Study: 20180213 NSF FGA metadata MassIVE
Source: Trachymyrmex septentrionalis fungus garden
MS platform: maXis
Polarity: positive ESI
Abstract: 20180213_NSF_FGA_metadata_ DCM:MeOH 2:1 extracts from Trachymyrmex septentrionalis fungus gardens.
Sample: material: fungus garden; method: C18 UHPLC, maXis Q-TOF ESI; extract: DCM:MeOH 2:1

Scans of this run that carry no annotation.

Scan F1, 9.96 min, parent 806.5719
(126.0464, 24),
(138.0542, 213),
(168.0642, 106),
(186.0735, 144),
(187.0862, 22),
(204.0860, 201),
(221.0961, 21),
(246.1465, 27),
(283.2617, 28),
(336.1450, 23),
(355.2732, 23),
(402.2355, 25),
(410.2214, 26),
(538.3292, 88),
(550.3323, 173),
(604.5408, 25),
(735.5031, 22),
(806.5704, 999)

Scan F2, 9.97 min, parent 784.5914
(126.0543, 200),
(127.0577, 69),
(138.0544, 949),
(139.0587, 141),
(144.0629, 244),
(144.1203, 44),
(168.0674, 434),
(169.0724, 64),
(180.1151, 42),
(186.0764, 671),
(187.0831, 59),
(204.0881, 999),
(205.0913, 94),
(672.4470, 43),
(741.4451, 50),
(741.5010, 123),
(742.5013, 53),
(782.5380, 44)

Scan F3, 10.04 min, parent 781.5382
(126.0551, 113),
(271.0918, 84),
(391.2580, 132),
(392.2599, 109),
(409.2695, 177),
(451.2393, 81),
(477.2643, 241),
(478.2625, 98),
(521.3945, 123),
(559.3497, 95),
(593.3836, 102),
(681.4720, 79),
(719.5170, 127),
(735.5728, 84),
(741.5015, 167),
(763.5249, 198),
(764.5469, 91),
(781.5367, 999)

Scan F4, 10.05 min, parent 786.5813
(98.1060, 53),
(126.0551, 65),
(138.0540, 76),
(184.0718, 187),
(194.9972, 41),
(204.0842, 68),
(257.0847, 59),
(263.1352, 46),
(296.2010, 45),
(672.4553, 55),
(674.4604, 133),
(675.4696, 46),
(741.5104, 83),
(743.5023, 47),
(782.5420, 153),
(783.5692, 191),
(784.5632, 361),
(786.5819, 999)

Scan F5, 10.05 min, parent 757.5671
(99.0906, 97),
(109.1013, 123),
(112.1172, 150),
(115.0827, 112),
(116.0771, 120),
(143.0837, 100),
(191.1796, 103),
(197.0788, 164),
(252.2683, 97),
(263.0912, 94),
(289.0980, 102),
(316.3153, 94),
(536.8263, 115),
(645.4600, 155),
(646.4958, 97),
(754.5857, 184),
(755.5063, 251),
(757.5739, 999)

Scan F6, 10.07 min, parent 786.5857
(152.1121, 54),
(184.0689, 127),
(204.0571, 77),
(204.0829, 50),
(216.1810, 51),
(227.9989, 59),
(299.2575, 54),
(561.5039, 53),
(675.4618, 60),
(741.4969, 122),
(742.4976, 56),
(764.5520, 71),
(765.4969, 95),
(782.5245, 55),
(783.5399, 182),
(784.5646, 434),
(785.0422, 75),
(786.5820, 999)

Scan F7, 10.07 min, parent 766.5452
(164.0072, 556),
(328.0848, 285),
(395.1382, 376),
(453.2191, 279),
(482.3981, 302),
(494.2549, 273),
(500.3908, 625),
(502.4125, 275),
(593.3506, 407),
(594.3856, 462),
(605.3717, 319),
(703.4940, 361),
(719.4636, 323),
(719.5190, 432),
(720.5146, 350),
(723.5118, 317),
(764.6281, 999),
(766.5458, 606)

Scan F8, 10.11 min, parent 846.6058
(98.0636, 10),
(126.0523, 26),
(138.0543, 42),
(144.0698, 9),
(168.0635, 45),
(169.0656, 12),
(186.0791, 11),
(187.0827, 9),
(204.0846, 66),
(205.0953, 15),
(226.0696, 10),
(244.0799, 8),
(564.2857, 9),
(564.3521, 183),
(565.3555, 71),
(565.5405, 8),
(566.3687, 13),
(846.6085, 999)

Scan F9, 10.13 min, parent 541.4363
(163.1450, 122),
(165.1633, 118),
(167.9981, 171),
(243.1067, 87),
(261.0648, 100),
(261.1210, 601),
(263.1247, 100),
(394.2824, 119),
(401.2726, 669),
(401.3560, 90),
(402.3076, 105),
(403.3014, 145),
(478.9599, 98),
(522.3979, 117),
(539.4021, 94),
(539.4630, 90),
(539.5506, 104),
(541.4380, 999)

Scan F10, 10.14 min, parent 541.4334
(145.0993, 135),
(146.1330, 96),
(173.0019, 114),
(240.0465, 97),
(254.0985, 129),
(261.1183, 601),
(277.1440, 96),
(363.1915, 160),
(372.2252, 96),
(401.2794, 994),
(402.2851, 154),
(459.2153, 114),
(499.3869, 108),
(501.4065, 133),
(538.5238, 185),
(539.3170, 108),
(539.4535, 108),
(541.4352, 999)

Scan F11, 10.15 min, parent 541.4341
(133.0690, 54),
(179.0842, 56),
(261.1247, 164),
(262.2062, 73),
(279.1315, 74),
(282.3087, 78),
(285.2914, 75),
(374.3300, 59),
(375.3021, 72),
(378.2792, 56),
(401.2812, 821),
(402.2907, 126),
(499.4022, 72),
(500.4138, 60),
(502.4061, 54),
(538.5245, 119),
(539.4234, 62),
(541.4394, 999)

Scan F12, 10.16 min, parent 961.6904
(95.0798, 58),
(115.0597, 68),
(193.1579, 41),
(217.1037, 58),
(230.1653, 42),
(248.1038, 41),
(307.2628, 135),
(407.1629, 42),
(442.3985, 45),
(636.3863, 40),
(704.4543, 41),
(794.5741, 42),
(850.3509, 40),
(850.5665, 42),
(899.6368, 42),
(959.6445, 189),
(960.0923, 90),
(961.6926, 999)

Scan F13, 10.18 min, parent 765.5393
(95.0858, 52),
(119.0857, 67),
(127.0878, 38),
(164.0066, 87),
(185.1293, 44),
(197.0769, 39),
(579.3619, 39),
(603.5278, 63),
(606.3693, 70),
(619.3925, 44),
(620.3876, 36),
(625.5120, 56),
(633.4083, 62),
(705.3942, 46),
(709.4658, 39),
(719.5058, 78),
(721.5056, 37),
(765.5388, 999)

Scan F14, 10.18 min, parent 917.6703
(155.0826, 19),
(163.0960, 21),
(216.1143, 25),
(307.2610, 89),
(366.2000, 19),
(537.2200, 17),
(619.2873, 22),
(667.5551, 20),
(784.6060, 20),
(831.6097, 21),
(846.6042, 75),
(847.5862, 26),
(847.6368, 62),
(848.6068, 42),
(914.6104, 23),
(915.5122, 23),
(915.6409, 41),
(917.6685, 999)

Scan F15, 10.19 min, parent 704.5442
(184.0709, 201),
(190.1209, 448),
(226.1250, 355),
(244.1328, 207),
(245.1152, 322),
(246.1238, 229),
(276.1569, 269),
(286.1454, 827),
(304.1508, 999),
(322.1634, 578),
(350.1552, 381),
(352.1671, 206),
(434.2869, 719),
(462.2957, 550),
(463.2849, 247),
(589.4644, 201),
(701.5547, 285),
(702.5299, 202)

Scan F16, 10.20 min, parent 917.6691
(95.0833, 51),
(181.0943, 43),
(235.0291, 47),
(247.9802, 41),
(278.0160, 43),
(307.2674, 96),
(308.2573, 41),
(434.3177, 51),
(450.3463, 43),
(527.3773, 41),
(846.6248, 126),
(846.7273, 41),
(847.6010, 141),
(848.5770, 46),
(914.7545, 45),
(915.6862, 89),
(915.7443, 56),
(917.6721, 999)

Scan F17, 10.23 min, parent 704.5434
(190.1244, 280),
(226.1254, 112),
(245.1137, 277),
(263.1302, 101),
(276.1532, 140),
(286.1436, 793),
(287.1454, 205),
(304.1516, 616),
(322.1634, 999),
(323.1687, 206),
(332.1465, 136),
(350.1609, 679),
(434.2914, 442),
(435.2922, 127),
(462.2825, 481),
(574.4034, 138),
(701.5388, 185),
(704.5334, 352)

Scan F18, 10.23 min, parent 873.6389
(98.0699, 24),
(154.1025, 25),
(159.1119, 26),
(168.0706, 22),
(197.1342, 26),
(256.2405, 23),
(307.2587, 42),
(395.3299, 25),
(433.3638, 24),
(569.3755, 22),
(591.4949, 25),
(664.4739, 26),
(727.5426, 28),
(735.0024, 24),
(831.6360, 28),
(870.6241, 31),
(871.6481, 27),
(873.6413, 999)

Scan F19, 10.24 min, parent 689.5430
(137.0655, 319),
(138.0724, 61),
(151.0742, 24),
(362.3392, 38),
(373.2712, 26),
(374.2669, 87),
(391.2878, 236),
(392.2940, 77),
(575.4561, 155),
(576.3690, 29),
(576.4647, 108),
(577.4672, 56),
(619.4971, 28),
(671.5377, 38),
(672.5211, 29),
(686.4773, 25),
(686.5470, 28),
(689.5338, 999)

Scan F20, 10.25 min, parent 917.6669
(95.0845, 49),
(147.1318, 45),
(149.1362, 114),
(182.1853, 52),
(204.0876, 58),
(208.0234, 49),
(258.0142, 46),
(262.2315, 55),
(307.2572, 81),
(307.3125, 45),
(308.2844, 69),
(309.2896, 65),
(493.2646, 44),
(607.2816, 47),
(703.5095, 44),
(785.6187, 46),
(846.6209, 76),
(917.6750, 999)

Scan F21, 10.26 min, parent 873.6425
(109.0992, 42),
(143.1221, 50),
(187.1419, 42),
(204.0858, 39),
(236.1489, 43),
(253.2805, 40),
(310.2507, 42),
(325.1912, 43),
(332.2804, 38),
(352.2822, 51),
(467.1952, 47),
(479.3302, 42),
(592.2635, 44),
(592.3342, 38),
(656.5345, 48),
(691.4207, 39),
(871.5948, 83),
(873.6393, 999)

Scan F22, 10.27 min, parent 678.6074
(115.0864, 999),
(263.2417, 106),
(310.2913, 55),
(333.2972, 110),
(334.2969, 64),
(339.3108, 57),
(351.2991, 781),
(352.3061, 165),
(359.3076, 97),
(369.3105, 430),
(370.3067, 92),
(376.3240, 57),
(377.3164, 174),
(378.3008, 186),
(385.3126, 59),
(395.3297, 160),
(403.3244, 62),
(675.5538, 79)

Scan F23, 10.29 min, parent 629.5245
(98.0594, 79),
(115.0880, 300),
(125.1283, 66),
(161.0712, 64),
(165.1631, 78),
(231.0768, 116),
(305.1267, 81),
(327.2220, 89),
(333.2875, 106),
(346.2474, 88),
(351.2968, 184),
(364.3570, 79),
(369.3079, 176),
(373.2856, 400),
(589.4207, 66),
(614.5555, 76),
(621.4185, 68),
(629.5186, 999)

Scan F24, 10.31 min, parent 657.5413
(115.0871, 44),
(310.3131, 34),
(373.2805, 339),
(374.2835, 107),
(375.2930, 12),
(377.3163, 12),
(399.2968, 28),
(655.5388, 999),
(657.5433, 91)

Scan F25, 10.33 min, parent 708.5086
(377.3135, 56),
(395.3164, 76),
(413.2706, 69),
(439.1992, 270),
(495.2621, 999),
(496.2649, 292),
(497.2628, 54),
(551.3232, 820),
(552.3279, 284),
(553.3286, 31),
(607.3849, 779),
(608.3885, 247),
(609.3996, 99),
(663.4462, 496),
(664.4511, 316),
(665.4504, 76),
(705.3866, 68),
(706.3956, 67)

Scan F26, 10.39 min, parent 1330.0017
(138.0552, 22),
(351.2976, 36),
(369.3174, 32),
(370.3109, 25),
(607.3896, 23),
(608.3905, 26),
(649.5350, 19),
(651.5748, 23),
(663.4605, 46),
(664.4783, 62),
(666.5576, 21),
(666.5794, 26),
(667.5612, 999),
(668.5688, 438),
(668.9839, 21),
(669.5693, 149),
(670.5753, 28),
(672.5468, 25)

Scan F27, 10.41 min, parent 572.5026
(159.1147, 93),
(246.1033, 90),
(283.2766, 70),
(284.1327, 44),
(290.2546, 31),
(312.3199, 63),
(488.4940, 115),
(525.3939, 67),
(526.5016, 46),
(532.2698, 51),
(569.4199, 52),
(569.5780, 79),
(570.3629, 39),
(570.5207, 71),
(572.4989, 999)

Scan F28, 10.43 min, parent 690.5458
(136.0351, 145),
(137.0683, 999),
(137.0947, 88),
(138.0687, 115),
(374.2413, 77),
(374.2700, 91),
(377.3164, 108),
(391.2896, 542),
(392.2956, 128),
(395.3221, 138),
(575.4548, 349),
(671.5229, 94),
(672.5292, 91),
(686.8193, 137),
(687.4424, 209),
(687.5521, 75),
(688.5706, 101),
(690.5425, 760)

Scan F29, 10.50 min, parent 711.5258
(179.1208, 130),
(183.0627, 171),
(243.2037, 132),
(364.3666, 169),
(378.3072, 207),
(413.2783, 999),
(414.2827, 288),
(439.2025, 310),
(495.2644, 492),
(497.2752, 147),
(551.3334, 358),
(607.3929, 185),
(608.3882, 218),
(664.4832, 178),
(672.3942, 151),
(708.5150, 207),
(709.5787, 138),
(711.5217, 958)

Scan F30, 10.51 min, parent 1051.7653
(189.1228, 17),
(307.2628, 16),
(309.2743, 40),
(310.2859, 34),
(311.2874, 20),
(335.3007, 17),
(392.2210, 15),
(434.1642, 18),
(468.3244, 15),
(562.9787, 15),
(631.4810, 15),
(687.5528, 16),
(892.5812, 14),
(994.6783, 14),
(1047.5157, 18),
(1047.8193, 18),
(1049.7720, 15),
(1051.7646, 999)

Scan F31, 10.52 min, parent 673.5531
(115.0856, 807),
(137.0664, 710),
(237.1274, 131),
(237.2289, 141),
(241.1363, 125),
(353.2908, 277),
(359.3101, 133),
(367.3709, 638),
(371.3163, 126),
(373.2809, 136),
(386.3337, 175),
(395.3237, 414),
(535.4783, 126),
(559.4376, 128),
(631.6115, 217),
(657.5192, 177),
(669.5786, 144),
(673.5513, 999)

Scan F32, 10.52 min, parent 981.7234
(135.0889, 46),
(229.1952, 58),
(295.1947, 56),
(307.2706, 51),
(309.1868, 42),
(337.2334, 44),
(395.3147, 43),
(631.4979, 51),
(667.5652, 62),
(686.4546, 42),
(814.5111, 54),
(835.6980, 46),
(848.6145, 52),
(864.6439, 59),
(912.6391, 43),
(978.6961, 61),
(979.7637, 106),
(981.7207, 999)

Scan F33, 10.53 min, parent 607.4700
(100.9007, 100),
(126.1265, 112),
(140.0682, 117),
(147.0464, 92),
(167.9973, 144),
(196.0830, 87),
(238.2475, 134),
(247.2356, 87),
(303.2321, 90),
(325.2102, 199),
(327.2255, 136),
(341.3640, 129),
(353.3754, 101),
(367.3562, 190),
(524.3759, 91),
(603.9108, 111),
(605.4482, 160),
(607.4656, 999)

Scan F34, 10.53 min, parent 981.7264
(175.1296, 55),
(190.1003, 58),
(283.2647, 56),
(299.0650, 67),
(303.2134, 65),
(385.1403, 56),
(431.0996, 56),
(476.2491, 78),
(649.4285, 56),
(655.5150, 56),
(865.6744, 58),
(892.5372, 56),
(963.1084, 72),
(977.6781, 69),
(977.7414, 77),
(979.5428, 97),
(979.7312, 76),
(981.7150, 999)

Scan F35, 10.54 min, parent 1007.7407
(157.1022, 33),
(290.2542, 31),
(307.2289, 40),
(309.2744, 62),
(319.1161, 30),
(406.1862, 33),
(411.2138, 32),
(713.4920, 33),
(950.8570, 29),
(1003.2800, 29),
(1004.2363, 30),
(1004.2963, 43),
(1004.7325, 36),
(1004.8245, 30),
(1005.2483, 57),
(1005.7028, 67),
(1005.7835, 56),
(1007.7411, 999)

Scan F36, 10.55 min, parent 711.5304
(133.0853, 181),
(193.0069, 191),
(234.1389, 183),
(311.3224, 185),
(364.4385, 189),
(411.3435, 185),
(413.2830, 932),
(414.2749, 254),
(495.2756, 463),
(551.3186, 385),
(561.0025, 248),
(608.4009, 322),
(664.4597, 210),
(671.4272, 254),
(707.4621, 191),
(708.4979, 248),
(709.4678, 337),
(711.5248, 999)

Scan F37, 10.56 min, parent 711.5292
(123.1213, 123),
(144.0753, 136),
(153.0561, 115),
(318.2175, 133),
(343.2233, 112),
(393.2997, 138),
(412.3225, 180),
(413.2716, 694),
(414.2766, 162),
(492.3490, 117),
(495.2601, 442),
(552.3344, 239),
(607.3912, 407),
(608.4054, 126),
(663.4706, 185),
(672.4158, 161),
(708.3486, 114),
(711.5299, 999)

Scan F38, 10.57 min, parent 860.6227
(101.0742, 23),
(126.0551, 21),
(137.0654, 17),
(147.0741, 20),
(168.0647, 82),
(204.0838, 72),
(207.1194, 19),
(227.9263, 18),
(283.2629, 21),
(385.3262, 17),
(564.3513, 78),
(565.3496, 35),
(578.3590, 64),
(596.3926, 17),
(658.4841, 17),
(689.5379, 33),
(857.6500, 21),
(860.6259, 999)

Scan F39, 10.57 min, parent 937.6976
(131.0862, 73),
(155.9740, 40),
(218.1621, 39),
(242.1670, 43),
(279.0113, 38),
(284.2582, 42),
(331.1982, 46),
(372.1474, 58),
(391.1560, 40),
(472.3510, 41),
(603.5408, 37),
(690.5198, 35),
(743.6204, 34),
(769.4593, 40),
(811.5977, 42),
(872.5434, 34),
(933.7871, 36),
(937.6985, 999)

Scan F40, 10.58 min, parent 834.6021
(111.0801, 39),
(138.0508, 69),
(144.0639, 67),
(186.0735, 78),
(204.0845, 63),
(339.1634, 34),
(351.3018, 40),
(408.3509, 35),
(538.3326, 45),
(578.3743, 108),
(579.3730, 41),
(667.5664, 92),
(689.5497, 68),
(690.5400, 39),
(831.6159, 37),
(832.6171, 55),
(832.7392, 55),
(834.6055, 999)

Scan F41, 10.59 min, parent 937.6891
(136.1218, 75),
(175.0315, 109),
(182.1839, 76),
(203.1345, 82),
(283.2596, 114),
(307.2666, 157),
(308.2571, 115),
(321.9503, 94),
(344.1499, 85),
(391.1549, 91),
(408.1672, 86),
(519.3588, 98),
(741.5389, 84),
(867.6734, 81),
(893.6840, 73),
(911.5522, 101),
(935.6599, 106),
(937.6907, 999)

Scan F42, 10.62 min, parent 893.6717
(114.0534, 33),
(119.0844, 38),
(173.1372, 37),
(259.0829, 32),
(270.0318, 36),
(275.1188, 34),
(283.2614, 55),
(287.1330, 46),
(303.2330, 37),
(311.2799, 33),
(317.2095, 34),
(695.5310, 47),
(705.4893, 38),
(760.5543, 34),
(833.4134, 44),
(836.5912, 36),
(891.6717, 48),
(893.6784, 999)

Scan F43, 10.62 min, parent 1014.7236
(107.9670, 76),
(217.1143, 62),
(218.0609, 63),
(378.1973, 73),
(388.1752, 97),
(406.1747, 177),
(437.2856, 79),
(735.4240, 80),
(745.8400, 60),
(903.5996, 75),
(954.6984, 103),
(955.7056, 123),
(956.6863, 58),
(956.9937, 87),
(1010.7698, 86),
(1012.6964, 164),
(1012.7665, 72),
(1014.7164, 999)

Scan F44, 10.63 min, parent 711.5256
(105.0698, 133),
(201.0328, 142),
(201.0672, 123),
(309.2831, 104),
(331.3113, 121),
(344.2226, 137),
(364.3497, 232),
(366.3049, 131),
(411.3206, 157),
(413.2751, 648),
(414.2804, 314),
(431.2867, 147),
(439.2877, 121),
(618.2614, 112),
(671.4214, 229),
(672.4401, 147),
(709.5998, 153),
(711.5242, 999)

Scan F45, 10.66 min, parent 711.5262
(115.0977, 95),
(119.0907, 88),
(137.0715, 82),
(201.0541, 69),
(281.2193, 62),
(365.3635, 132),
(378.2792, 70),
(413.2733, 806),
(414.2734, 247),
(495.2713, 81),
(552.3298, 72),
(607.4241, 67),
(608.3917, 78),
(671.4195, 104),
(672.4208, 94),
(709.4672, 74),
(709.5887, 86),
(711.5320, 999)

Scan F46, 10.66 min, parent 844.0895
(124.0893, 204),
(173.0761, 207),
(197.0775, 221),
(200.1384, 212),
(204.0793, 294),
(413.3256, 204),
(573.4943, 264),
(591.4792, 226),
(597.3224, 201),
(603.4756, 215),
(629.6190, 223),
(652.4207, 245),
(673.5470, 384),
(711.5349, 278),
(760.5583, 256),
(823.9925, 259),
(841.6806, 204),
(844.0989, 999)

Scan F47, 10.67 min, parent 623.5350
(109.1222, 175),
(115.0852, 242),
(208.9669, 86),
(209.1810, 103),
(231.0819, 123),
(231.1854, 89),
(237.2189, 122),
(278.2462, 89),
(281.7903, 86),
(323.2688, 98),
(365.9707, 91),
(369.3115, 165),
(384.9680, 133),
(455.9908, 96),
(475.9918, 88),
(540.0082, 189),
(541.0156, 122),
(622.0278, 999)

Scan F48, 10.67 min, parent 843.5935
(115.9633, 96),
(213.1606, 73),
(218.9751, 78),
(233.0509, 72),
(280.1538, 75),
(295.2058, 86),
(297.0713, 72),
(309.2750, 76),
(473.3325, 73),
(481.3441, 80),
(504.8817, 73),
(590.2725, 80),
(659.5750, 92),
(711.5242, 93),
(724.4785, 72),
(795.3582, 85),
(841.5545, 101),
(843.5942, 999)

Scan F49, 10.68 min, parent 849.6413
(97.1160, 49),
(181.0871, 51),
(282.1303, 57),
(308.2666, 80),
(380.2186, 66),
(407.0117, 51),
(485.1826, 64),
(519.3152, 54),
(565.3564, 53),
(678.4973, 54),
(711.5280, 82),
(733.9352, 58),
(802.4572, 49),
(845.6100, 89),
(846.4243, 51),
(846.6143, 70),
(847.5999, 97),
(849.6425, 999)

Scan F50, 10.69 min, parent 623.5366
(115.0872, 385),
(141.0670, 105),
(209.1949, 84),
(230.9238, 146),
(237.2175, 89),
(238.2200, 86),
(278.1904, 99),
(278.2633, 104),
(288.9273, 92),
(316.9361, 88),
(323.8447, 83),
(333.2929, 174),
(370.2966, 83),
(477.9821, 122),
(540.0110, 250),
(620.3801, 138),
(621.3533, 84),
(622.0250, 999)

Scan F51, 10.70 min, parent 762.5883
(164.0090, 227),
(236.1448, 242),
(243.0572, 223),
(344.2488, 229),
(500.3931, 231),
(625.5214, 246),
(650.3592, 214),
(650.4566, 526),
(651.4006, 225),
(651.4674, 233),
(691.5161, 267),
(695.5272, 326),
(705.5261, 252),
(723.4985, 212),
(733.5019, 606),
(734.5161, 359),
(747.5303, 204),
(762.5773, 999)

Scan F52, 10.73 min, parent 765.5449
(164.0062, 100),
(236.1569, 75),
(257.0830, 68),
(290.2190, 73),
(500.3964, 101),
(502.3960, 89),
(625.5229, 108),
(691.5042, 144),
(692.5046, 73),
(695.5388, 69),
(733.5264, 208),
(734.5270, 147),
(736.5455, 92),
(762.4882, 89),
(762.5773, 265),
(763.5226, 118),
(763.5925, 127),
(765.5419, 999)

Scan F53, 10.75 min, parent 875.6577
(138.0664, 9),
(188.0869, 9),
(271.0367, 7),
(301.0227, 6),
(310.0214, 8),
(310.2820, 18),
(344.1280, 10),
(495.3279, 9),
(564.5227, 10),
(705.5160, 9),
(706.5260, 7),
(755.1736, 9),
(761.4311, 8),
(775.3511, 9),
(872.1729, 8),
(872.6355, 9),
(873.6005, 10),
(875.6598, 999)

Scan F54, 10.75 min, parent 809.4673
(119.0690, 40),
(229.0979, 41),
(234.1563, 39),
(277.1683, 37),
(424.3590, 58),
(503.4105, 39),
(575.3140, 48),
(625.5076, 47),
(692.4581, 45),
(695.5277, 39),
(696.5530, 39),
(705.5261, 54),
(751.5885, 38),
(781.5426, 45),
(805.6248, 163),
(806.6143, 73),
(807.6088, 69),
(809.4724, 999)

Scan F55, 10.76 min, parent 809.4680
(139.1080, 41),
(158.0214, 39),
(198.9784, 39),
(228.1837, 40),
(237.2302, 45),
(238.1400, 41),
(333.1651, 39),
(374.2859, 71),
(629.4650, 41),
(642.4882, 42),
(705.5385, 50),
(739.3917, 41),
(753.5088, 48),
(758.3982, 41),
(805.6196, 317),
(806.6221, 285),
(807.6099, 64),
(809.4678, 999)

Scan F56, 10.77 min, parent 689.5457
(137.0669, 603),
(138.0762, 45),
(179.0768, 27),
(373.2820, 78),
(374.2624, 53),
(391.2920, 323),
(391.3444, 23),
(392.2990, 62),
(395.3218, 36),
(575.4648, 195),
(576.4615, 71),
(577.4766, 38),
(671.5286, 60),
(672.5148, 40),
(673.5286, 30),
(687.1282, 38),
(687.5495, 71),
(689.5404, 999)

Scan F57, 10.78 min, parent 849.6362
(138.0500, 55),
(186.0910, 54),
(204.0852, 49),
(272.0215, 65),
(283.2725, 76),
(284.1036, 70),
(312.0829, 48),
(325.2995, 54),
(329.2465, 61),
(355.1447, 50),
(413.2802, 71),
(567.3665, 60),
(585.4792, 52),
(683.4212, 91),
(711.5240, 64),
(787.4888, 64),
(847.5803, 62),
(849.6354, 999)

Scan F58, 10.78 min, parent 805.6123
(108.0576, 47),
(149.1262, 37),
(200.0590, 42),
(245.1501, 36),
(325.2695, 41),
(395.1132, 49),
(431.1344, 41),
(442.0070, 39),
(453.2356, 45),
(462.0266, 44),
(589.5167, 35),
(603.3564, 44),
(638.4526, 37),
(669.5445, 78),
(683.4322, 49),
(802.2568, 47),
(802.4962, 44),
(805.6166, 999)

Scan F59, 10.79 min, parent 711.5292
(115.0865, 56),
(121.1048, 73),
(160.0347, 68),
(177.0589, 62),
(202.0605, 62),
(355.0598, 55),
(378.3144, 73),
(413.2729, 788),
(414.2403, 79),
(414.2770, 267),
(501.1635, 65),
(610.4921, 59),
(647.5729, 58),
(668.5719, 54),
(680.6207, 57),
(708.6170, 54),
(709.5520, 73),
(711.5268, 999)

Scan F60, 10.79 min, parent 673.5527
(115.0859, 215),
(137.0679, 148),
(334.2593, 32),
(373.2791, 319),
(374.2862, 272),
(375.2834, 29),
(377.3146, 100),
(391.2885, 56),
(395.3228, 29),
(413.3473, 30),
(434.2815, 32),
(560.4758, 34),
(629.4640, 64),
(656.5201, 30),
(669.5577, 159),
(670.5571, 999),
(671.5576, 515),
(673.5443, 282)

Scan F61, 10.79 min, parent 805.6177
(133.0999, 81),
(153.1604, 84),
(170.0520, 87),
(275.0366, 83),
(297.9986, 75),
(480.4378, 95),
(510.2989, 72),
(557.2811, 81),
(669.5524, 297),
(670.5530, 408),
(671.5583, 72),
(683.4272, 108),
(695.5114, 83),
(711.5033, 78),
(734.4706, 81),
(787.4636, 79),
(802.5274, 89),
(805.6217, 999)

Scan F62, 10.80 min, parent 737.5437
(185.1285, 68),
(186.1010, 65),
(236.1518, 71),
(339.3324, 59),
(352.2739, 62),
(373.2781, 211),
(474.3880, 126),
(475.3729, 86),
(500.3922, 75),
(577.5220, 76),
(669.4633, 79),
(669.5494, 999),
(670.5534, 666),
(671.5588, 165),
(672.5629, 71),
(735.4894, 91),
(735.5303, 78),
(735.5640, 90)

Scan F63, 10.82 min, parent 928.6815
(149.1287, 32),
(167.0812, 33),
(261.1361, 34),
(284.2036, 32),
(284.2619, 39),
(344.2971, 35),
(362.1658, 87),
(413.3000, 50),
(546.1959, 35),
(843.3946, 39),
(868.6987, 69),
(869.6627, 49),
(870.6813, 50),
(924.7653, 65),
(925.7048, 55),
(925.7698, 60),
(926.6787, 182),
(928.6854, 999)

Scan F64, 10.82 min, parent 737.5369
(97.0610, 80),
(161.1368, 82),
(196.0985, 131),
(203.1559, 81),
(342.2461, 89),
(343.1783, 98),
(373.2924, 192),
(439.2993, 108),
(474.3990, 86),
(500.3922, 102),
(599.5142, 183),
(669.4515, 86),
(669.5535, 999),
(669.6124, 134),
(670.5524, 496),
(671.4026, 90),
(733.6069, 88),
(737.5336, 82)

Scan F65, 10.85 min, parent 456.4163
(225.0194, 35),
(279.2333, 28),
(281.9552, 61),
(288.2357, 59),
(300.2279, 33),
(309.1042, 55),
(363.3740, 53),
(370.3026, 76),
(372.3206, 34),
(372.3697, 39),
(374.3360, 129),
(375.3199, 36),
(395.1623, 45),
(414.9730, 34),
(440.3879, 41),
(454.3331, 33),
(454.4130, 41),
(456.4183, 999)

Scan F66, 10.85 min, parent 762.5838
(278.1349, 91),
(401.2139, 96),
(538.3182, 101),
(582.3831, 116),
(584.4303, 97),
(623.4072, 101),
(625.5092, 109),
(639.5139, 119),
(650.4506, 125),
(650.5195, 94),
(651.4799, 152),
(695.5010, 173),
(695.5601, 166),
(758.6143, 92),
(759.5745, 124),
(760.4631, 100),
(760.5500, 129),
(762.5814, 999)

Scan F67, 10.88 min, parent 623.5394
(115.0855, 848),
(117.0758, 343),
(125.0925, 305),
(160.0776, 364),
(210.1870, 410),
(310.3080, 421),
(323.2724, 999),
(325.2492, 329),
(341.2985, 403),
(362.3381, 301),
(369.3120, 308),
(386.8211, 312),
(387.3256, 357),
(540.0002, 578),
(558.0234, 396),
(621.4227, 343),
(621.4584, 333),
(621.9775, 480)

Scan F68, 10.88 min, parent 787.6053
(195.0006, 69),
(210.0761, 63),
(234.0774, 63),
(274.1784, 67),
(343.2765, 88),
(399.2762, 79),
(428.2594, 62),
(441.2583, 71),
(491.4117, 79),
(506.2550, 125),
(699.5767, 64),
(700.4309, 77),
(721.5466, 90),
(755.4929, 67),
(784.5504, 67),
(785.5226, 71),
(785.6034, 70),
(787.6048, 999)

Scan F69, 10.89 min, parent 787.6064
(112.0776, 27),
(125.0946, 28),
(145.0999, 29),
(167.9816, 26),
(184.0703, 50),
(195.0012, 35),
(357.0389, 30),
(382.3625, 34),
(635.5250, 27),
(699.5497, 33),
(721.5782, 36),
(752.2577, 28),
(763.5164, 32),
(769.5674, 27),
(784.4901, 44),
(785.5590, 32),
(785.6833, 32),
(787.6030, 999)

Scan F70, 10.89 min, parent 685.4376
(115.0834, 303),
(116.0858, 195),
(137.0667, 999),
(138.0653, 116),
(177.0557, 103),
(267.0602, 104),
(349.2159, 102),
(349.2802, 155),
(355.0812, 94),
(371.2370, 113),
(373.2821, 216),
(374.2658, 219),
(391.2956, 283),
(448.2593, 105),
(483.2652, 105),
(575.4720, 418),
(682.5891, 172),
(685.4380, 519)

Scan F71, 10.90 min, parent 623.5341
(115.0904, 239),
(141.0649, 197),
(159.0816, 199),
(160.0834, 192),
(193.0158, 272),
(209.1921, 272),
(232.9828, 210),
(237.2132, 343),
(323.2608, 245),
(324.2675, 387),
(350.3452, 285),
(351.2994, 210),
(387.3233, 197),
(540.0018, 356),
(620.5920, 256),
(621.4508, 398),
(621.4995, 334),
(622.0152, 999)

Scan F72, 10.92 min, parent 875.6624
(243.0470, 89),
(292.1712, 96),
(313.1106, 100),
(323.1964, 95),
(565.4116, 90),
(675.5890, 133),
(712.5416, 146),
(754.7119, 82),
(794.7832, 106),
(809.5419, 87),
(871.1439, 86),
(872.5663, 102),
(872.6137, 340),
(873.1196, 587),
(873.6395, 192),
(874.1071, 144),
(874.1519, 93),
(875.6609, 999)

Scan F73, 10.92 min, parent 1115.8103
(219.0049, 83),
(231.1194, 125),
(286.2708, 86),
(287.2621, 92),
(290.1268, 91),
(309.2810, 87),
(381.2127, 92),
(608.3588, 75),
(735.1428, 88),
(1031.7762, 155),
(1053.7551, 171),
(1054.7921, 111),
(1112.7705, 108),
(1112.8119, 112),
(1113.7150, 93),
(1113.7897, 401),
(1113.8851, 133),
(1115.8229, 999)

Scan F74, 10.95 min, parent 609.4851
(102.1270, 140),
(144.1378, 159),
(292.9810, 130),
(299.3106, 97),
(325.3167, 138),
(327.2222, 999),
(328.2278, 350),
(328.2680, 97),
(354.2683, 88),
(363.1128, 82),
(373.2208, 123),
(421.1727, 147),
(443.4151, 95),
(445.3702, 88),
(485.3730, 104),
(559.5103, 85),
(561.5011, 92),
(607.5104, 154)
